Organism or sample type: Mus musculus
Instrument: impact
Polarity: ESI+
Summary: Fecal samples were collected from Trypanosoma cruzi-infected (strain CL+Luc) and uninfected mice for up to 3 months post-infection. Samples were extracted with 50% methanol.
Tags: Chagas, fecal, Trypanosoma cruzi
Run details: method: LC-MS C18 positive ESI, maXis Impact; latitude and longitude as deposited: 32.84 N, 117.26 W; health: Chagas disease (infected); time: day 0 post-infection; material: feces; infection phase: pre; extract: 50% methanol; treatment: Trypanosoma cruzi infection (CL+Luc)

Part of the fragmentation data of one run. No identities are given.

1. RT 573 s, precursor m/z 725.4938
strong (>30%): 87.0494 175.1365 722.1445 722.4791
medium (5-30%): 99.0851 115.0798 117.0947 126.0271 157.1250 203.1315 673.4551 704.4686 722.8157 723.1409

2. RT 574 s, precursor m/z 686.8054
strong (>30%): 117.0956 157.1257 389.2550 447.2965 505.3305 563.3759 621.4197 679.4518 683.1131 683.4454 683.7858 684.9628 685.2166
medium (5-30%): 175.1361

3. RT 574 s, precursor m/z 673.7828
strong (>30%): 673.7817
medium (5-30%): 117.0950 157.1257 175.1369 186.1288 233.1777 349.1833 389.2517 447.2919 505.3321 563.3740 621.4157 670.4318 672.1940

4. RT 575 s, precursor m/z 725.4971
strong (>30%): 87.0496 117.0950 175.1370 722.1475 722.4830 722.8177 723.1431
medium (5-30%): 115.0802 157.1250 203.1313 233.1782 505.3377 673.7820 722.2329

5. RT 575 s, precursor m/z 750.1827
strong (>30%): 87.0490 99.0848 115.0800 117.0946 157.1266 175.1364 233.1785 746.8219
medium (5-30%): 133.0902 144.0817 177.1160 186.1267 747.1640 747.4828

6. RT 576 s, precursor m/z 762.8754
strong (>30%): 117.0944 175.1353 389.2509 438.2876 447.2947 467.3091 496.3298 505.3327 525.3513 563.3785 621.4156 679.4610 737.5015 761.1639

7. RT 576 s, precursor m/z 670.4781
strong (>30%): 117.0939 389.2492 447.2909 668.1010 668.4387 668.7745
medium (5-30%): 87.0494 99.0846 115.0787 133.0893 157.1239 175.1358 563.3792 621.4141

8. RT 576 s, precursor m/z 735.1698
strong (>30%): 99.0850 115.0793 117.0956 133.0894 148.0072 157.1257 175.1360 177.1157 502.2581 731.8157 732.1498 732.4928 732.7403 732.9918

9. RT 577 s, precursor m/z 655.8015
strong (>30%): 117.0941 389.2542 447.2940 505.3390 563.3746 653.4247 653.7639 654.0954
medium (5-30%): 133.0907 175.1339 331.2098 425.2592 433.2749 621.4130

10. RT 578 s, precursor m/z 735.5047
strong (>30%): 87.0484 99.0843 117.0943 133.0899 148.0073 157.1262 175.1362 731.8150 732.1414 732.2476 732.4849 732.7476 732.9905 733.4897

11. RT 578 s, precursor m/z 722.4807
strong (>30%): 722.4801
medium (5-30%): 87.0492 89.0646 99.0845 115.0792 117.0945 133.0884 157.1270 175.1358 177.1168 447.2908 449.2722 681.4390
weak (<5%): 563.3754

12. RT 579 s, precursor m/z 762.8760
strong (>30%): 117.0947 175.1360 389.2525 409.2693 438.2926 447.2951 467.3087 496.3302 505.3354 563.3755 621.4158 737.5028 760.8292 761.1595

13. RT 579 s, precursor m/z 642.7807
strong (>30%): 117.0953 157.1251 175.1347 186.1266 377.2144 389.2513 447.2931 505.3363 563.3770 609.3854 621.4119 639.4171 640.4179 640.9130

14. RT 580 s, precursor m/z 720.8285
strong (>30%): 87.0494 99.0845 115.0805 117.0951 133.0899 166.0936 175.1356 177.1152 233.1774 447.2870 717.1353 717.4763 717.8087
medium (5-30%): 477.3041

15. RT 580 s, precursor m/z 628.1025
strong (>30%): 117.0954 157.1273 175.1364 186.1258 233.1803 331.2072 389.2515 447.2951 505.3299 563.3746 621.4203 624.7481 626.4249
medium (5-30%): 87.0483

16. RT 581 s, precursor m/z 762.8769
strong (>30%): 117.0951 175.1356 233.1770 389.2520 409.2694 438.2881 447.2936 467.3100 496.3297 505.3345 563.3773 679.4594 737.5025 761.1609

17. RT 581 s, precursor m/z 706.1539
strong (>30%): 99.0860 115.0783 117.0942 133.0903 157.1261 175.1347 177.1154 233.1783 389.2480 447.2988 505.3364 702.7957 703.1249 703.4691

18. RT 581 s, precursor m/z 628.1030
strong (>30%): 117.0948 133.0885 157.1294 331.2122 389.2543 447.2923 449.2755 505.3333 507.3110 563.3860 621.4199 624.7454 625.0813 626.4249

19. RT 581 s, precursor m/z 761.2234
strong (>30%): 117.0947 175.1353 380.2474 389.2511 409.2690 438.2892 447.2939 467.3118 496.3297 505.3349 525.3522 563.3797 621.4144 737.5006

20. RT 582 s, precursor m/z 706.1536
strong (>30%): 115.0787 117.0944 133.0891 157.1248 175.1355 447.2926 505.3301 702.4579 702.7964 703.1290
medium (5-30%): 233.1794 389.2495 393.2124 621.4099

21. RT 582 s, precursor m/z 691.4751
strong (>30%): 87.0491 99.0847 115.0799 117.0948 133.0890 157.1257 175.1371 447.2899 505.3297 621.4098 688.1165 688.4559 689.4545 691.4691

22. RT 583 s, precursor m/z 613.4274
strong (>30%): 87.0478 108.0905 117.0950 175.1361 313.1963 388.2466 389.2524 405.2484 417.2659 447.2932 467.3064 505.3361 611.3861 611.8951

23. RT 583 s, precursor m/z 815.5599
strong (>30%): 813.2236 815.5593
medium (5-30%): 117.0944 175.1354 233.1771 389.2535 447.2929 505.3348 563.3770 621.4170 679.4604 812.8907 813.5580 813.8934

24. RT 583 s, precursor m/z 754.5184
strong (>30%): 87.0481 115.0795 117.0949 157.1246 175.1356 203.1321 233.1768 447.2945 467.3114 505.3318 737.5025 751.4943 751.8287 752.1642

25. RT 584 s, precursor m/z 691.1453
strong (>30%): 87.0493 99.0848 115.0799 117.0949 133.0903 157.1262 175.1353 447.2906 505.3300 563.3729 621.4214 687.7900 688.1232 688.4601

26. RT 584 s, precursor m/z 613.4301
strong (>30%): 117.0936 157.1259 175.1369 389.2551 417.2622 446.2903 447.2957 505.3334 533.3496 563.3766 611.3917 611.8941
medium (5-30%): 87.0490 313.1961

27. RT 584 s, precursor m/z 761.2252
strong (>30%): 117.0943 175.1362 380.2483 389.2535 409.2683 438.2895 447.2939 467.3107 467.8120 496.3324 525.3507 563.3806 679.4618 737.5045

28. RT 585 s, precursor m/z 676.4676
strong (>30%): 117.0951 505.3338 673.4526 673.7827 673.9572 674.2055 674.4561 674.7054
medium (5-30%): 157.1270 175.1355 447.2914 563.3792 673.7124 674.1222

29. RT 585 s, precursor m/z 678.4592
strong (>30%): 675.4487 675.9495 678.4558
medium (5-30%): 99.0838 117.0952 133.0895 175.1355 447.2949 505.3329 621.4193 675.6815 676.1913 676.4482 676.9507

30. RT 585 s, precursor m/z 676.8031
strong (>30%): 117.0950 157.1270 175.1360 447.2944 505.3307 673.9551 674.2059 674.4536 674.7081 674.9517
medium (5-30%): 99.0838 389.2530 563.3723 621.4196

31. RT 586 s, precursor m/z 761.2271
strong (>30%): 117.0959 175.1364 389.2521 409.2696 438.2907 447.2942 467.3113 496.3336 525.3561 554.3734 563.3749 621.4173 679.4594 737.5043

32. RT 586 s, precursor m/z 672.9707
strong (>30%): 87.0493 99.0850 115.0792 117.0946 157.1266 175.1370 233.1767 389.2557 447.2945 505.3370 512.3274 621.4117 669.4357 669.9332

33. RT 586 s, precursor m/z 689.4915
strong (>30%): 117.0947 687.4515 687.7890
medium (5-30%): 99.0833 133.0902 157.1259 175.1362 233.1776 389.2477 447.2857 505.3317 563.3719 621.4202 663.7868

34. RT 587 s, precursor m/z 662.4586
strong (>30%): 115.0795 117.0960 133.0897 175.1362 233.1776 361.2155 389.2543 447.2918 491.3186 505.3337 621.4160 637.4142 651.4252 659.1079

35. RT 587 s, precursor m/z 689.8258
strong (>30%): 447.2883 687.4509 687.7866 688.1197
medium (5-30%): 99.0853 117.0956 133.0900 157.1261 175.1384 389.2482 505.3343 563.3765 621.4162 679.4590

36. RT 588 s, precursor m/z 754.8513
strong (>30%): 87.0495 99.0857 115.0792 117.0947 157.1253 175.1355 233.1769 447.2916 505.3397 751.1526 751.4959 751.8257
medium (5-30%): 133.0901 621.4215

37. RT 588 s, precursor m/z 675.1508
strong (>30%): 117.0948 175.1366 389.2548 438.2900 447.2943 505.3359 621.4191 672.7756 673.1114 673.4460
medium (5-30%): 99.0841 454.2899 483.3046 653.4063

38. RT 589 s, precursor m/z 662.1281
strong (>30%): 87.0492 117.0940 157.1242 175.1359 389.2552 403.2520 432.2719 435.2544 447.2938 505.3352 563.3773 621.4209 658.7747 659.1052

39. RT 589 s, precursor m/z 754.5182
strong (>30%): 99.0852 117.0947 157.1267 175.1348 233.1777 389.2529 447.2903 505.3330 621.4156 679.4650 750.8300 751.1613 751.4915 751.8282

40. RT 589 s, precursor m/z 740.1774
strong (>30%): 87.0480 89.0653 99.0855 108.0898 115.0790 117.0955 133.0911 175.1355 177.1166 233.1777 736.4890 736.8209 737.1570 737.4985

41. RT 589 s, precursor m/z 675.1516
strong (>30%): 447.2974 505.3319 672.7789 673.1108 673.4460
medium (5-30%): 115.0799 117.0949 157.1260 175.1367 233.1790 389.2543 396.2448 454.2883 467.3051

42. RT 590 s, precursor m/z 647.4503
strong (>30%): 99.0844 117.0933 157.1278 175.1364 389.2461 447.2947 467.3092 468.3036 505.3347 563.3725 621.4225 623.3907 644.0908 644.4292

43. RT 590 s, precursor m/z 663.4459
strong (>30%): 663.4478
medium (5-30%): 87.0491 99.0845 117.0954 175.1370 319.1731 377.2147 389.2507 403.2527 435.2532 447.2962 505.3373 563.3801 621.4203

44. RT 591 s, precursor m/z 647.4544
strong (>30%): 115.0792 117.0946 175.1363 389.2556 391.2322 410.2628 447.2941 468.3017 505.3345 563.3745 621.4217 623.3990 644.0950 644.4329

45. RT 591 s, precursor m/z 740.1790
strong (>30%): 99.0859 115.0792 117.0948 133.0898 157.1260 175.1365 233.1758 621.4169 736.4923 736.8232 737.1550 737.4915
medium (5-30%): 505.3375 563.3696

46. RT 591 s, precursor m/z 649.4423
strong (>30%): 649.4383
medium (5-30%): 117.0951 133.0897 175.1358 389.2529 391.2315 409.2684 438.2908 447.2942 505.3365 563.3745 623.4115 646.4221 647.4313

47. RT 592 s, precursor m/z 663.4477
strong (>30%): 663.4481
medium (5-30%): 115.0798 117.0949 133.0889 175.1363 186.1260 389.2550 438.2869 447.2945 461.2943 505.3376 519.3381 563.3763 621.4193

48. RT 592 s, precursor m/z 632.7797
strong (>30%): 115.0796 117.0955 175.1367 388.2449 389.2503 409.2715 417.2674 447.2958 463.2890 475.3101 505.3383 563.3787 621.4148 629.7526

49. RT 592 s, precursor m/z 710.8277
strong (>30%): 99.0854 117.0956 133.0896 157.1265 175.1365 447.2934 707.4684 707.8042
medium (5-30%): 233.1793 419.2620 563.3793 637.4145 708.1417 708.4749

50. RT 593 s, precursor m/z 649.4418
strong (>30%): 649.4402
medium (5-30%): 117.0953 175.1367 380.2498 389.2544 409.2701 439.2802 447.2978 497.3232 505.3338 526.3433 563.3776 646.9323 647.4368

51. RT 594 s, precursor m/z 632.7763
strong (>30%): 99.0842 115.0784 117.0949 175.1377 313.2025 331.2123 389.2523 417.2662 446.2800 447.2917 505.3383 521.3270 563.3804 621.4222

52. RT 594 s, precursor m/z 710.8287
strong (>30%): 115.0796 117.0955 133.0895 157.1269 175.1353 233.1806 389.2427 447.2865 505.3329 563.3735 707.4750 707.8070 708.1389
medium (5-30%): 463.2975

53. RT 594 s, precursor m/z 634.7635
strong (>30%): 634.7653
medium (5-30%): 117.0941 133.0892 233.1777 389.2549 417.2652 447.2929 504.3323 505.3373 563.3781 621.4184 631.4109 631.6640 631.9213

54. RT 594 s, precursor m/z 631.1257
strong (>30%): 99.0853 117.0951 133.0900 175.1366 389.2536 417.2677 447.2955 463.2896 504.3188 505.3347 521.3334 563.3737 621.4249 629.4252

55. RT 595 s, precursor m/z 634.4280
strong (>30%): 634.4299
medium (5-30%): 117.0951 389.2539 405.2470 409.2703 446.2827 447.2948 463.2901 475.3083 505.3360 563.3718 621.4185 631.4066 631.6697

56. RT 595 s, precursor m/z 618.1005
strong (>30%): 117.0957 175.1357 351.2242 361.2252 389.2505 424.2722 447.2924 477.3088 505.3412 563.3782 564.3773 615.4132 615.6667 615.9167

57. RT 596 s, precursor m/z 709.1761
strong (>30%): 99.0850 117.0958 175.1365 447.2945 505.3307 563.3790 621.4166 679.4607 706.7986 707.1340 707.4704
medium (5-30%): 133.0888 233.1778 705.9849

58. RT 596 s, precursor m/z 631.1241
strong (>30%): 117.0946 175.1386 233.1794 389.2541 405.2469 409.2695 417.2691 446.2872 447.2953 467.3074 505.3351 563.3798 621.4125 629.4225

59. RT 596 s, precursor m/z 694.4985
strong (>30%): 87.0494 117.0949 157.1257 175.1353 233.1787 447.2899 505.3334 563.3823 621.4130 679.4634 691.4680 692.1243 692.4594 692.7901

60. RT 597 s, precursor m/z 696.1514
strong (>30%): 99.0845 115.0790 117.0949 175.1366 389.2536 447.2939 483.3063 505.3336 563.3701 621.4212 679.4587 692.4572 692.7958 693.1270

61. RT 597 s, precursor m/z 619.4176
strong (>30%): 619.4186
medium (5-30%): 117.0966 389.2520 395.2499 424.2775 447.2947 477.2996 505.3318 535.3469 563.3741 593.3918 617.4114
weak (<5%): 419.2649 482.3168

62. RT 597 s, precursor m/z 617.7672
strong (>30%): 117.0946 157.1232 313.1988 371.2392 389.2500 419.2580 424.2715 447.2944 477.3078 505.3364 563.3792 593.3833 615.4245 615.6710

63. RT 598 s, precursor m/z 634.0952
strong (>30%): 634.0908
medium (5-30%): 117.0950 133.0904 175.1346 347.2030 389.2495 409.2744 446.2865 447.2910 463.2897 505.3342 563.3741 621.4155 631.4097

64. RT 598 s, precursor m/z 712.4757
strong (>30%): 712.4775
medium (5-30%): 115.0796 117.0950 175.1358 389.2472 447.2875 505.3317 563.3748 621.4102 639.3983 679.4595 697.4349 710.4800 710.7274

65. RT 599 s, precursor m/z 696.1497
strong (>30%): 99.0851 117.0945 157.1239 175.1347 186.1292 313.1987 389.2520 447.2952 563.3765 621.4186 679.4556 692.4614 692.7917 693.1240

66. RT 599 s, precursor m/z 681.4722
strong (>30%): 117.0946 157.1257 175.1362 313.1971 389.2505 403.2491 447.2919 496.3307 505.3318 563.3716 621.4172 678.1146 678.4457 679.4526

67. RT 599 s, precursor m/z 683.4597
strong (>30%): 683.4577
medium (5-30%): 117.0947 175.1373 380.2489 389.2523 403.2491 447.2938 490.3108 505.3328 563.3726 621.4175 679.4600 680.4661 680.7140

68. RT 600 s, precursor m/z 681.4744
strong (>30%): 99.0848 117.0953 175.1367 233.1755 377.2165 389.2507 438.2910 447.2892 490.3152 505.3336 563.3710 621.4157 678.1166 679.4581

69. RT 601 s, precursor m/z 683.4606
strong (>30%): 683.4599
medium (5-30%): 117.0945 175.1354 389.2523 447.2896 461.2927 467.3108 505.3318 563.3766 679.4566 680.4681 680.7155 680.9635 681.2187

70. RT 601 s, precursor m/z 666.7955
strong (>30%): 99.0844 117.0945 157.1255 175.1364 389.2516 409.2667 447.2924 505.3339 663.1982 663.4454 663.6985 663.7741 663.9377 664.4262

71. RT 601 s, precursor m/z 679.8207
strong (>30%): 117.0948 175.1360 233.1787 380.2459 389.2527 447.2939 505.3359 563.3729 677.4473 677.7792 678.1163
medium (5-30%): 133.0881 435.2571 621.4175

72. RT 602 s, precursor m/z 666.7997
strong (>30%): 117.0946 175.1355 389.2507 447.2910 505.3353 563.3762 621.4187 663.1957 663.4510 663.6990 663.9457
medium (5-30%): 87.0486 439.2805 663.7752

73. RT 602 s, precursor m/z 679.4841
strong (>30%): 117.0942 175.1356 447.2920 677.4424 677.7827
medium (5-30%): 157.1263 233.1751 331.2085 389.2505 461.2903 505.3314 563.3768 621.4210 667.4314

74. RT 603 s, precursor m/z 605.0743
strong (>30%): 605.0757
medium (5-30%): 175.1351 433.2746 447.2864 491.3219 505.3353 603.4050
weak (<5%): 157.1253 389.2516 402.2632 431.2797 489.3142 549.3610 563.3806

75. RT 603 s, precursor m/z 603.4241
strong (>30%): 117.0943 371.2387 389.2553 409.2646 431.2791 433.2726 447.2906 460.3058 489.3214 491.3190 503.3168 505.3396 549.3671 563.3699

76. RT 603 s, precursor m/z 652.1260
strong (>30%): 117.0940 157.1248 175.1363 233.1763 389.2524 417.2653 447.2938 463.2888 504.3350 505.3335 563.3763 621.4178 637.4147 649.4277

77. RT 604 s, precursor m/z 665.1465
strong (>30%): 505.3349 563.3761 662.7745 662.9507 663.1060 663.1995 663.4456
medium (5-30%): 117.0950 175.1376 389.2507 447.2935 449.2746 621.4201 662.7055

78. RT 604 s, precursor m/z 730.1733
strong (>30%): 87.0478 99.0848 115.0793 117.0949 157.1256 175.1355 233.1770 447.2925 563.3741 726.4893 726.8190 727.1489 727.4764 727.9713

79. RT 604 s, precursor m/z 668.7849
strong (>30%): 668.7875
medium (5-30%): 117.0947 175.1356 381.2371 389.2534 409.2722 438.2908 439.2766 447.2916 449.2717 468.3058 497.3212 505.3339 621.4157

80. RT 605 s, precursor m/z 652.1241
strong (>30%): 99.0846 117.0960 175.1361 233.1781 389.2517 417.2655 446.2870 447.2951 463.2862 504.3290 505.3319 563.3779 579.3734 621.4206

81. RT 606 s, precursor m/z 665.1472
strong (>30%): 662.7740 662.9487 663.1063 663.1979 663.4459
medium (5-30%): 117.0961 175.1362 389.2512 439.2797 447.2933 468.2999 505.3366 563.3752 662.7166

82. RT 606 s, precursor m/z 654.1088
strong (>30%): 651.9402 652.1927 652.4417 654.1115
medium (5-30%): 117.0954 389.2516 405.2500 446.2872 447.2944 475.3068 505.3347 563.3778 621.4189 637.4147

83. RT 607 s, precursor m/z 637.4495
strong (>30%): 117.0949 361.2225 380.2492 389.2542 419.2647 447.2949 505.3342 535.3500 563.3773 621.4128 634.9200 635.1678 635.4210 635.6705

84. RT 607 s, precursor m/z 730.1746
strong (>30%): 99.0850 115.0806 117.0948 157.1255 175.1362 233.1779 447.2856 505.3280 563.3751 679.4633 726.4800 726.8185 727.1529 727.4789

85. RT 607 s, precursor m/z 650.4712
strong (>30%): 117.0951 175.1375 388.2465 389.2518 405.2495 447.2914 467.3106 505.3377 563.3746 579.3745 621.4217 637.4135 647.4332 648.4403

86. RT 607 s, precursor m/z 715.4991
strong (>30%): 89.0654 115.0793 117.0956 133.0883 157.1268 175.1360 233.1778 389.2539 447.2956 563.3754 621.4229 679.4615 712.1448 712.4796

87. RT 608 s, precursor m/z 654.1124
strong (>30%): 651.9423 652.1942 652.4418 654.1116
medium (5-30%): 117.0954 380.2469 389.2551 438.2926 446.2888 447.2926 505.3362 563.3802 621.4146 637.4161

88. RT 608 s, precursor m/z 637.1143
strong (>30%): 117.0954 157.1256 389.2515 409.2702 419.2628 424.2743 447.2962 505.3380 535.3489 563.3736 621.4199 634.9200 635.1703 635.4153

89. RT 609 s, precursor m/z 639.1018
strong (>30%): 639.1003
medium (5-30%): 438.2908 447.2926 505.3351 563.3781 621.4164
weak (<5%): 175.1373 389.2532 419.2618 424.2732 453.2937 467.3087 477.3015 593.3840

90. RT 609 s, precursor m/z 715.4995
strong (>30%): 99.0855 115.0794 117.0961 157.1260 175.1371 447.2910 505.3311 563.3812 621.4157 679.4610 711.4412 711.8082 712.1439 712.4730

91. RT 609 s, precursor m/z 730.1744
strong (>30%): 99.0846 115.0799 117.0948 157.1245 175.1364 389.2466 447.2852 505.3324 563.3713 726.4780 726.8152 727.1492 727.4715 727.9793
